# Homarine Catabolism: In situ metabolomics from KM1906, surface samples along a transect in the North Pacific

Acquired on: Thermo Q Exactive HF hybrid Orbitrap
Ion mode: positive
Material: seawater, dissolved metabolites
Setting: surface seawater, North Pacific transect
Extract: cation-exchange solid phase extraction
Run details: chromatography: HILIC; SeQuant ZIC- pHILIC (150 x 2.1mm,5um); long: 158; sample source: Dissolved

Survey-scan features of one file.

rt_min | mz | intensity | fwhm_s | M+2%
5.79 | 227.647 | 6.3e4 | 22 | -
5.79 | 262.173 | 5.2e4 | 6 | -
5.79 | 208.128 | 5.1e4 | 50 | -
5.79 | 105.045 | 4.4e4 | 10 | -
5.79 | 91.124 | 4.3e4 | 12 | -
5.79 | 427.109 | 3.0e4 | 14 | -
5.79 | 150.027 | 3.0e4 | 12 | -
5.79 | 213.065 | 2.6e4 | 7 | -
5.80 | 312.230 | 4.5e4 | 14 | -
5.80 | 215.088 | 4.3e4 | 6 | -
5.80 | 158.137 | 3.3e4 | 56 | -
5.80 | 186.197 | 2.8e4 | 42 | -
5.82 | 216.066 | 7.1e4 | 21 | -
5.82 | 343.296 | 6.3e4 | 171 | -
5.82 | 286.117 | 4.7e4 | 59 | -
5.82 | 191.164 | 3.4e4 | 37 | -
5.83 | 340.268 | 7.6e4 | 68 | -
5.83 | 521.359 | 6.9e4 | 9 | -
5.83 | 384.359 | 4.6e4 | 20 | -
5.83 | 141.162 | 4.4e4 | 14 | -
5.83 | 103.087 | 3.8e4 | 79 | -
5.83 | 199.169 | 3.7e4 | 29 | -
5.83 | 324.217 | 3.6e4 | 20 | -
5.85 | 285.201 | 5.8e4 | 75 | -
5.85 | 128.071 | 4.7e4 | 7 | -
5.85 | 84.058 | 2.7e4 | 4 | -
5.86 | 135.097 | 1.2e5 | 11 | -
5.86 | 680.481 | 2.9e4 | 14 | -
5.88 | 195.027 | 6.7e4 | 31 | -
5.88 | 388.212 | 3.0e4 | 16 | -
5.88 | 113.079 | 2.8e4 | 17 | -
5.88 | 166.080 | 2.4e4 | 21 | -
5.88 | 438.379 | 2.3e4 | 31 | -
5.89 | 134.090 | 8.5e4 | 25 | -
5.89 | 230.045 | 3.6e4 | 35 | -
5.89 | 137.637 | 3.0e4 | 6 | -
5.89 | 149.060 | 2.8e4 | 17 | -
5.89 | 185.165 | 2.8e4 | 53 | -
5.89 | 186.113 | 1.8e4 | 15 | -
5.91 | 319.055 | 4.9e4 | 28 | -
5.91 | 127.087 | 3.1e4 | 47 | -
5.91 | 243.207 | 2.3e4 | 72 | -
5.91 | 251.223 | 2.2e4 | 21 | -
5.91 | 213.094 | 2.0e4 | 42 | -
5.92 | 226.160 | 9.0e4 | 19 | -
5.92 | 107.086 | 2.3e4 | 10 | -
5.92 | 262.238 | 2.1e4 | 26 | -
5.92 | 157.170 | 2.1e4 | 11 | -
5.92 | 155.107 | 2.0e4 | 21 | -
5.94 | 102.067 | 4.9e4 | 19 | -
5.94 | 342.108 | 4.6e4 | 47 | -
5.94 | 222.113 | 2.8e4 | 11 | -
5.94 | 147.960 | 2.8e4 | 7 | -
5.94 | 243.055 | 2.6e4 | 29 | -
5.94 | 227.201 | 2.1e4 | 13 | -
5.94 | 165.139 | 2.1e4 | 65 | -
5.94 | 288.253 | 1.8e4 | 29 | -
5.94 | 258.279 | 1.8e4 | 6 | -
5.95 | 141.114 | 9.5e4 | 103 | -
5.95 | 133.084 | 5.0e4 | 15 | -
5.95 | 156.150 | 3.8e4 | 89 | -
5.95 | 482.406 | 3.2e4 | 8 | -
5.95 | 244.264 | 3.0e4 | 13 | -
5.95 | 354.994 | 2.5e4 | 28 | -
5.95 | 475.298 | 2.2e4 | 38 | -
5.95 | 60.058 | 2.2e4 | 11 | -
5.95 | 88.022 | 1.8e4 | 7 | -
5.97 | 128.144 | 3.0e4 | 26 | -
5.97 | 401.888 | 1.8e4 | 66 | -
5.98 | 180.096 | 4.5e4 | 24 | -
5.98 | 318.028 | 3.7e4 | 68 | -
5.98 | 359.205 | 2.6e4 | 13 | -
5.98 | 536.166 | 2.4e4 | 70 | -
5.98 | 114.105 | 2.4e4 | 26 | -
6.00 | 160.133 | 2.2e4 | 11 | -
6.00 | 104.107 | 2.1e4 | 21 | -
6.00 | 183.149 | 1.9e4 | 38 | -
6.01 | 182.109 | 4.9e4 | 23 | -
6.01 | 709.516 | 2.2e4 | 49 | -
6.01 | 140.082 | 1.9e4 | 21 | -
6.01 | 208.181 | 1.9e4 | 29 | -
6.01 | 148.039 | 1.8e4 | 8 | -
6.03 | 384.403 | 6.1e4 | 41 | -
6.03 | 128.131 | 3.5e4 | 11 | -
6.03 | 236.113 | 3.5e4 | 91 | -
6.03 | 474.894 | 3.4e4 | 68 | -
6.03 | 240.232 | 2.1e4 | 8 | -
6.03 | 230.175 | 1.9e4 | 33 | -
6.03 | 552.871 | 1.8e4 | 11 | -
6.03 | 384.146 | 1.7e4 | 4 | -
6.04 | 126.055 | 4.2e4 | 12 | -
6.04 | 456.884 | 1.8e4 | 22 | -
6.06 | 137.107 | 1.9e4 | 40 | -
6.07 | 198.128 | 3.1e4 | 37 | -
6.07 | 273.254 | 2.5e4 | 57 | -
6.11 | 136.062 | 1.9e4 | 36 | -
6.12 | 120.056 | 5.7e4 | 9 | -
6.12 | 315.301 | 4.9e4 | 92 | -
6.12 | 107.061 | 4.0e4 | 19 | -
6.12 | 123.056 | 4.0e4 | 21 | -
